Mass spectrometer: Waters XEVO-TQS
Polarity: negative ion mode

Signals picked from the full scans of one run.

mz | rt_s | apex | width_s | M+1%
230.312 | 418 | 1.1e7 | 75 | -
230.248 | 418 | 9.7e6 | 67 | -
313.105 | 418 | 8.4e6 | 37 | -
257.398 | 418 | 6.7e6 | 37 | -
232.169 | 418 | 5.0e6 | 18 | -
250.162 | 420 | 1.3e7 | 6 | -
250.098 | 420 | 1.3e7 | 8 | -
255.477 | 420 | 1.1e7 | 67 | -
255.349 | 420 | 1.1e7 | 41 | -
250.355 | 420 | 9.7e6 | 10 | -
234.218 | 420 | 9.5e6 | 82 | -
256.053 | 420 | 7.7e6 | 51 | -
353.187 | 420 | 7.5e6 | 12 | -
257.782 | 420 | 7.3e6 | 31 | -
254.004 | 420 | 6.0e6 | 16 | -
236.267 | 420 | 5.0e6 | 12 | -
257.462 | 422 | 6.8e6 | 14 | -
257.334 | 424 | 7.1e6 | 29 | -
247.729 | 424 | 6.2e6 | 29 | -
257.910 | 424 | 6.0e6 | 29 | -
230.376 | 428 | 1.4e7 | 71 | -
312.913 | 428 | 9.6e6 | 45 | -
132.273 | 428 | 5.2e6 | 20 | -
135.282 | 430 | 2.3e7 | 14 | -
133.297 | 430 | 1.3e7 | 16 | -
156.287 | 430 | 1.2e7 | 14 | -
133.361 | 430 | 8.5e6 | 10 | -
62.019 | 430 | 8.1e6 | 12 | -
61.955 | 430 | 7.8e6 | 10 | -
181.261 | 430 | 7.3e6 | 14 | -
231.273 | 430 | 7.2e6 | 12 | -
61.635 | 430 | 7.1e6 | 12 | -
248.049 | 430 | 5.8e6 | 22 | -
311.697 | 432 | 1.8e7 | 14 | -
135.346 | 432 | 1.2e7 | 12 | -
255.797 | 432 | 9.9e6 | 57 | -
156.351 | 432 | 7.6e6 | 14 | -
160.193 | 432 | 7.3e6 | 16 | -
61.827 | 432 | 7.3e6 | 10 | -
61.891 | 432 | 7.2e6 | 10 | -
